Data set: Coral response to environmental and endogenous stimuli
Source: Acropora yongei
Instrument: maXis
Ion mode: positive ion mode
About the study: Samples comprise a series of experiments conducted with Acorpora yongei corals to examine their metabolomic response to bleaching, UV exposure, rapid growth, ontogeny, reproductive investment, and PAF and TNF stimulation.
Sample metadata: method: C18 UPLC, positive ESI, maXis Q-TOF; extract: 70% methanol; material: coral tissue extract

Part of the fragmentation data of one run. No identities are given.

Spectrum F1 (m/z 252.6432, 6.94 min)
109.0987 16
117.9955 16
118.9197 22
136.9311 100
137.1321 19
138.9208 18
138.9630 15
147.1120 18
154.9422 63
172.9528 45
174.9453 22
193.0885 17
212.9868 17
240.1568 16

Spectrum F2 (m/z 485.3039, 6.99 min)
146.0047 5
176.9888 5
195.0031 6
220.0359 5
286.9659 4
294.3179 4
332.6513 5
347.3027 4
427.2648 5
440.2246 5
445.2711 100
446.2729 10
449.8049 6
483.3601 6

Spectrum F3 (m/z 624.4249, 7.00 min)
184.0723 100
222.0831 7
224.1044 20
224.9484 7
238.0822 12
323.0942 7
327.1924 8
344.6997 9
385.1382 7
389.2226 8
472.2837 8
523.3805 8
532.5351 9
622.0200 7

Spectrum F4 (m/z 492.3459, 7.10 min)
95.0889 18
107.9653 32
153.1448 20
183.9925 21
196.1150 21
202.0737 18
205.0864 17
270.9525 21
288.8668 24
320.3325 100
321.3329 77
338.3403 44
449.3402 18
489.3152 31

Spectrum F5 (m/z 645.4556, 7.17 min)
104.1072 33
132.1033 18
177.9871 16
253.9252 16
288.9307 20
358.1708 16
365.1611 17
395.1735 17
399.2430 18
452.8267 16
521.7650 17
527.4126 16
589.1632 21
645.4566 100

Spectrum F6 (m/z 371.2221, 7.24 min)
129.0688 9
133.0844 9
157.1009 12
159.1153 9
164.0814 15
177.9131 8
183.1141 16
188.0506 8
189.0316 10
192.1417 11
214.1292 8
245.1160 100
246.1163 26
258.1898 8

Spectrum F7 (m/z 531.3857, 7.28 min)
132.9970 15
193.1276 13
255.1320 10
278.1941 9
306.1379 13
333.2028 11
351.2373 11
367.2153 10
391.1293 11
396.2983 9
439.3476 12
461.2683 11
485.3436 10
531.3828 100

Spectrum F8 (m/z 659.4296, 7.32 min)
165.0873 5
209.1247 5
259.9162 5
260.1023 5
277.1595 5
329.2078 19
330.2119 7
331.1981 4
353.2099 100
354.2113 21
355.2169 7
358.9326 4
528.9502 4
569.7056 5

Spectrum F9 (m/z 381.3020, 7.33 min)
123.0805 40
123.1163 41
167.1389 33
179.1424 100
180.1440 41
183.1326 31
191.1388 29
201.1626 25
204.1835 25
275.1999 27
293.2133 46
294.2149 46
349.2729 50
350.2752 30

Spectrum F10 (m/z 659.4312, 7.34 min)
149.0956 15
191.1328 14
302.8867 16
320.8832 18
329.2040 14
347.2088 16
353.2097 100
381.2380 15
436.1489 15
488.4165 15
489.0148 15
513.3885 16
644.2952 14
657.4161 14

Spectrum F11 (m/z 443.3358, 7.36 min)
137.0999 14
139.0056 13
166.9927 13
167.0724 18
172.9471 11
189.0233 15
247.1312 12
264.8937 13
270.0165 15
293.2126 11
323.2198 13
405.2507 11
441.3022 12
443.3356 100

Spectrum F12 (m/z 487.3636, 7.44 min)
122.9797 15
131.0921 20
158.9696 20
172.1157 15
176.9931 15
197.0721 17
263.1700 16
279.0245 14
289.1509 17
320.2282 14
360.2344 15
401.2501 18
425.2915 16
487.3602 100

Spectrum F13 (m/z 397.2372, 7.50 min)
111.0421 31
135.0917 18
145.0990 18
149.0548 26
149.1180 18
151.1321 20
161.0957 18
175.1527 17
201.1583 20
271.1306 100
272.1339 18
323.1556 22
341.1752 25
341.2579 18

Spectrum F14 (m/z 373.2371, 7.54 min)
91.0525 11
102.0542 12
123.0657 11
131.0874 13
143.0896 11
146.1097 12
150.1328 11
163.0096 11
164.0786 11
183.1107 16
201.0394 11
245.1137 100
246.1204 25
332.2567 15

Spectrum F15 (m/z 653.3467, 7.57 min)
125.0605 8
207.1173 8
437.2466 10
531.3239 12
549.2758 9
561.2788 11
562.2828 9
575.3132 34
576.2996 9
591.3456 9
593.3314 25
594.3270 13
635.3306 26
653.3412 100

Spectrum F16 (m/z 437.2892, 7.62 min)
177.0220 20
203.1131 20
254.9983 15
284.2914 17
323.0119 19
332.1825 16
349.1983 27
350.2027 21
371.2101 15
385.2713 17
403.2805 100
404.2840 33
405.2890 16
419.2657 20

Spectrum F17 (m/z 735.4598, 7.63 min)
269.1764 6
336.3048 5
375.2470 6
379.2244 100
380.2276 28
381.2366 17
383.2469 9
401.2603 5
403.2773 16
453.1488 6
455.2483 6
528.8123 5
576.8477 5
635.4158 5

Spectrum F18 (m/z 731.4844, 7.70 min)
135.0014 5
184.0734 5
273.1452 8
353.2003 5
355.2243 100
356.2261 25
357.2332 6
378.3314 8
395.1940 5
399.2497 15
401.2244 5
449.2897 7
462.3163 5
470.9314 5

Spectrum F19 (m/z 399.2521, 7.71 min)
88.0116 16
104.1054 16
117.0673 15
118.0729 16
124.1103 17
125.0566 17
137.0628 17
195.0995 16
227.1812 15
261.1405 19
273.1470 100
274.1536 19
280.2265 18
301.9016 18

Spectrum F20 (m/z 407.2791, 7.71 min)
109.1004 10
149.0196 12
183.0654 10
184.0767 8
244.1622 8
281.1740 20
282.1788 9
292.8974 9
295.1530 28
296.1577 10
316.1960 9
341.2214 9
349.1710 8
407.2763 100

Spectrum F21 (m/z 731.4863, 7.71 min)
184.0726 16
192.1116 15
273.1440 21
345.0628 9
355.2229 100
356.2262 46
357.2283 10
357.8171 8
359.2651 9
363.4037 8
399.2565 12
400.2173 8
401.2291 8
403.2874 10

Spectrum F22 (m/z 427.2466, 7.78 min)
109.0981 34
127.1101 21
165.0744 19
167.1052 43
171.0067 20
189.0148 41
235.1230 19
301.1462 50
311.1937 19
315.1204 100
316.1229 21
368.1950 29
425.2942 19
427.2452 49

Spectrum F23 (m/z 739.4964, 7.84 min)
184.0744 8
250.8767 7
303.1253 6
319.1419 6
333.9686 6
335.1371 7
377.3105 6
379.2405 11
381.2390 100
382.2431 38
383.2495 6
384.2455 6
429.3010 6
502.8191 6

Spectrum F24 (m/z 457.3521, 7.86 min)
188.9191 14
193.0777 10
209.0755 11
237.1074 10
245.1576 11
256.8991 10
260.0506 10
313.2717 15
342.1327 11
343.1809 18
344.2009 13
393.2059 10
446.8626 11
457.3499 100

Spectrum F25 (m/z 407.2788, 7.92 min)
93.0709 16
119.0846 16
127.1121 27
129.0695 15
143.0866 17
187.1452 15
203.1442 19
217.1947 20
231.2117 16
279.1672 15
281.1707 100
295.1506 42
297.2608 17
407.2744 51

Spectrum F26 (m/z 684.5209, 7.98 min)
133.1073 18
211.0950 19
238.1631 15
308.9090 17
309.1364 17
323.1732 17
325.2744 38
363.7180 20
385.2697 21
429.2160 15
452.8062 15
615.1480 15
627.4003 16
684.5120 100

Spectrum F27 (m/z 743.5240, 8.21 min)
184.0711 14
226.9471 36
257.1389 13
328.8799 18
355.2325 21
362.9331 17
383.2539 100
384.2591 42
385.1311 12
395.1904 14
413.2345 12
415.2881 14
473.8125 17
559.3132 13

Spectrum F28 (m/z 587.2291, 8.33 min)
135.0014 10
158.9622 10
323.1376 11
335.1530 9
405.2869 10
482.2143 9
483.2172 9
499.3508 10
511.2034 11
512.2088 11
527.2006 10
529.3762 10
543.2398 24
587.2262 100

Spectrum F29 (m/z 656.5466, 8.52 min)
145.0513 18
165.0489 18
301.1331 21
302.1530 17
302.9567 18
346.2388 18
350.2274 18
363.1527 21
441.1851 27
599.4252 18
607.8106 21
653.4420 18
654.5738 19
656.5423 100

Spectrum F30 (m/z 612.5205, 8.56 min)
135.1147 15
144.1005 14
167.0107 14
177.1611 23
193.1637 16
239.2317 24
240.2284 15
269.1800 17
281.1963 20
297.2052 53
298.2091 22
358.2806 15
385.8575 15
612.5167 100
